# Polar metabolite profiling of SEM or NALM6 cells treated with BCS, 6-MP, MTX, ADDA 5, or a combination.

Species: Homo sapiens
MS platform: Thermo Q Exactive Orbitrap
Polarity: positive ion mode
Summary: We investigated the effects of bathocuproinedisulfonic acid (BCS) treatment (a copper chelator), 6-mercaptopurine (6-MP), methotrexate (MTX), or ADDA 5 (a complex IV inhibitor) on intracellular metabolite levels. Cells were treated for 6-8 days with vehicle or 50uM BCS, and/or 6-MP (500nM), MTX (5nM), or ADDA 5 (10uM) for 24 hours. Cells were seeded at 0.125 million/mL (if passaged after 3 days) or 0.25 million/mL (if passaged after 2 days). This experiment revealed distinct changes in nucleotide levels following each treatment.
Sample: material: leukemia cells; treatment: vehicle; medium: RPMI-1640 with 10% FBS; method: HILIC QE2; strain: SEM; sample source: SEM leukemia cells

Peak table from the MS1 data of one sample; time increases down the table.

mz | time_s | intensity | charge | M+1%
729.792 | 1127 | 9.1e5 | - | -
778.827 | 1127 | 7.6e5 | - | -
895.783 | 1127 | 7.3e5 | - | -
610.864 | 1127 | 7.2e5 | - | -
526.831 | 1127 | 6.8e5 | - | -
711.754 | 1127 | 6.6e5 | - | -
438.832 | 1127 | 5.1e5 | - | -
751.772 | 1127 | 4.7e5 | - | -
572.821 | 1127 | 4.7e5 | - | -
447.347 | 1127 | 4.5e5 | - | -
762.763 | 1127 | 4.0e5 | - | -
697.320 | 1127 | 3.9e5 | - | -
842.800 | 1127 | 3.7e5 | - | -
728.321 | 1127 | 3.3e5 | - | -
644.339 | 1127 | 2.7e5 | - | -
708.812 | 1127 | 2.7e5 | - | -
544.797 | 1127 | 2.6e5 | - | -
75.200 | 1127 | 2.3e5 | - | -
82.089 | 1127 | 1.6e5 | - | -
75.200 | 1127 | 1.5e5 | - | -
80.085 | 1127 | 1.5e5 | - | -
791.792 | 1129 | 1.1e6 | - | -
687.801 | 1129 | 1.1e6 | - | -
645.810 | 1129 | 1.1e6 | - | -
539.847 | 1129 | 1.0e6 | - | -
274.922 | 1129 | 8.6e5 | - | -
932.703 | 1129 | 7.7e5 | - | -
128.963 | 1129 | 5.9e5 | - | -
709.782 | 1129 | 5.7e5 | - | -
897.756 | 1129 | 5.7e5 | - | -
824.764 | 1129 | 5.1e5 | - | -
837.718 | 1129 | 4.3e5 | - | -
655.330 | 1129 | 4.1e5 | - | -
169.980 | 1129 | 3.8e5 | - | -
835.756 | 1129 | 3.6e5 | - | -
559.855 | 1129 | 3.5e5 | - | -
170.950 | 1129 | 3.3e5 | - | -
919.738 | 1129 | 3.2e5 | - | -
941.718 | 1129 | 3.1e5 | - | -
226.905 | 1129 | 3.1e5 | - | -
594.831 | 1129 | 2.9e5 | - | -
302.905 | 1129 | 2.9e5 | - | -
70.754 | 1129 | 2.6e5 | - | -
686.329 | 1129 | 2.2e5 | - | -
750.301 | 1129 | 2.1e5 | - | -
84.970 | 1129 | 1.5e5 | - | -
487.842 | 1130 | 1.3e6 | - | -
802.783 | 1130 | 1.1e6 | - | -
870.701 | 1130 | 9.4e5 | - | -
667.792 | 1130 | 8.4e5 | - | -
875.774 | 1130 | 8.2e5 | - | -
572.804 | 1130 | 7.1e5 | - | -
970.746 | 1130 | 4.7e5 | - | -
660.778 | 1130 | 4.5e5 | - | -
234.901 | 1130 | 3.7e5 | - | -
274.890 | 1130 | 3.6e5 | - | -
969.777 | 1130 | 3.5e5 | - | -
689.772 | 1130 | 3.2e5 | - | -
465.886 | 1130 | 3.1e5 | - | -
834.285 | 1130 | 3.0e5 | - | -
133.079 | 1130 | 2.8e5 | - | -
582.339 | 1130 | 2.6e5 | - | -
315.936 | 1130 | 2.2e5 | - | -
357.908 | 1130 | 2.1e5 | - | -
624.330 | 1130 | 2.0e5 | - | -
540.349 | 1130 | 1.7e5 | - | -
77.640 | 1130 | 1.4e5 | - | -
274.925 | 1131 | 1.2e6 | - | -
583.810 | 1131 | 9.4e5 | - | -
866.758 | 1131 | 9.0e5 | - | -
340.903 | 1131 | 6.3e5 | - | -
793.764 | 1131 | 5.0e5 | - | -
908.745 | 1131 | 3.9e5 | - | -
446.877 | 1131 | 3.4e5 | - | -
635.321 | 1131 | 3.1e5 | 2 | 74
688.302 | 1131 | 2.9e5 | - | -
610.768 | 1131 | 2.7e5 | - | -
656.830 | 1131 | 2.7e5 | - | -
72.758 | 1131 | 2.5e5 | - | -
770.311 | 1131 | 2.3e5 | 2 | 91
104.008 | 1131 | 2.2e5 | - | -
827.742 | 1131 | 2.1e5 | - | -
85.219 | 1131 | 1.8e5 | - | -
70.315 | 1131 | 1.6e5 | - | -
694.846 | 1133 | 9.7e5 | - | -
435.855 | 1133 | 9.0e5 | - | -
157.083 | 1133 | 7.4e5 | - | -
497.855 | 1133 | 7.2e5 | - | -
413.265 | 1133 | 5.1e5 | - | -
426.868 | 1133 | 4.0e5 | - | -
510.851 | 1133 | 3.8e5 | - | -
721.776 | 1133 | 3.6e5 | - | -
404.886 | 1133 | 3.6e5 | - | -
708.311 | 1133 | 3.1e5 | - | -
593.330 | 1133 | 2.9e5 | - | -
317.916 | 1133 | 2.9e5 | - | -
678.812 | 1133 | 2.3e5 | - | -
659.275 | 1133 | 2.2e5 | - | -
213.146 | 1133 | 2.2e5 | - | -
740.814 | 1133 | 2.1e5 | - | -
72.081 | 1133 | 2.0e5 | - | -
413.859 | 1134 | 9.0e5 | - | -
601.847 | 1134 | 7.9e5 | - | -
813.774 | 1134 | 7.7e5 | - | -
674.836 | 1134 | 5.8e5 | - | -
84.964 | 1134 | 5.1e5 | - | -
979.765 | 1134 | 4.5e5 | - | -
677.311 | 1134 | 3.3e5 | - | -
311.219 | 1134 | 3.1e5 | - | -
500.329 | 1134 | 2.8e5 | - | -
421.870 | 1134 | 2.6e5 | - | -
234.077 | 1134 | 1.7e5 | - | -
95.217 | 1134 | 1.4e5 | - | -
811.802 | 1136 | 7.7e5 | - | -
477.846 | 1136 | 7.7e5 | - | -
678.768 | 1136 | 7.6e5 | - | -
169.949 | 1136 | 4.9e5 | - | -
128.915 | 1136 | 3.9e5 | - | -
128.961 | 1137 | 9.0e5 | - | -
855.764 | 1137 | 6.5e5 | - | -
128.942 | 1137 | 5.4e5 | - | -
761.794 | 1137 | 3.6e5 | - | -
422.884 | 1137 | 3.5e5 | - | -
358.918 | 1137 | 2.7e5 | - | -
877.747 | 1139 | 3.6e5 | - | -
128.974 | 1139 | 1.7e5 | - | -
172.141 | 1139 | 1.3e5 | - | -
128.992 | 1140 | 4.0e5 | - | -
170.096 | 1140 | 3.2e5 | - | -
792.293 | 1140 | 2.6e5 | - | -
128.916 | 1140 | 2.6e5 | - | -
298.922 | 1140 | 1.3e5 | - | -
73.065 | 1140 | 1.1e5 | - | -
128.923 | 1142 | 1.1e5 | - | -
123.055 | 1143 | 1.4e5 | - | -
310.876 | 1143 | 1.3e5 | - | -
72.758 | 1143 | 1.2e5 | - | -
119.090 | 1144 | 1.1e5 | - | -
306.263 | 1146 | 1.9e5 | - | -
180.964 | 1146 | 1.9e5 | - | -
136.062 | 1146 | 1.8e5 | - | -
150.027 | 1146 | 1.8e5 | - | -
204.913 | 1146 | 1.0e5 | - | -
280.136 | 1146 | 1.0e5 | - | -
74.096 | 1147 | 1.2e6 | - | -
179.064 | 1147 | 2.2e5 | - | -
163.133 | 1147 | 1.6e5 | - | -
164.921 | 1147 | 1.5e5 | - | -
135.102 | 1149 | 7.3e5 | - | -
119.086 | 1149 | 5.5e5 | - | -
88.022 | 1149 | 1.7e5 | - | -
111.055 | 1149 | 1.3e5 | - | -
290.240 | 1149 | 9.1e4 | - | -
186.944 | 1150 | 1.3e5 | - | -
89.060 | 1150 | 1.0e5 | - | -
139.123 | 1152 | 2.7e5 | - | -
279.159 | 1152 | 2.0e5 | 1 | 24
140.972 | 1152 | 1.8e5 | - | -
158.154 | 1152 | 1.8e5 | - | -
144.982 | 1152 | 1.7e5 | - | -
420.318 | 1152 | 1.2e5 | - | -
117.102 | 1152 | 1.0e5 | - | -
213.160 | 1153 | 1.6e5 | - | -
74.060 | 1153 | 1.2e5 | - | -
393.290 | 1153 | 1.1e5 | - | -
137.071 | 1153 | 9.6e4 | - | -
89.107 | 1153 | 9.4e4 | - | -
101.071 | 1155 | 1.1e5 | - | -
622.796 | 1155 | 1.0e5 | - | -
420.331 | 1158 | 1.5e5 | - | -
74.096 | 1159 | 1.0e6 | - | -
568.784 | 1159 | 5.1e5 | - | -
502.812 | 1159 | 5.0e5 | - | -
608.777 | 1159 | 2.4e5 | - | -
674.747 | 1159 | 2.1e5 | - | -
692.783 | 1159 | 1.5e5 | - | -
652.766 | 1159 | 1.2e5 | - | -
780.711 | 1159 | 1.0e5 | - | -
462.820 | 1161 | 7.8e5 | 1 | 6
440.838 | 1161 | 2.0e5 | - | -
524.821 | 1161 | 1.8e5 | - | -
630.784 | 1161 | 1.6e5 | - | -
608.802 | 1161 | 1.3e5 | - | -
546.803 | 1161 | 1.3e5 | - | -
714.766 | 1161 | 1.2e5 | - | -
670.803 | 1161 | 1.1e5 | - | -
436.841 | 1161 | 9.7e4 | - | -
396.848 | 1162 | 1.2e6 | 1 | 4
88.076 | 1162 | 7.1e5 | 1 | 5
144.923 | 1162 | 1.2e5 | - | -
149.071 | 1162 | 1.1e5 | - | -
502.838 | 1162 | 1.1e5 | - | -
690.720 | 1162 | 1.1e5 | - | -
186.918 | 1162 | 1.0e5 | - | -
586.821 | 1162 | 1.0e5 | - | -
480.856 | 1162 | 9.8e4 | - | -
478.794 | 1164 | 5.0e5 | - | -
129.139 | 1164 | 4.7e5 | - | -
334.874 | 1164 | 3.2e5 | - | -
518.787 | 1164 | 3.1e5 | - | -
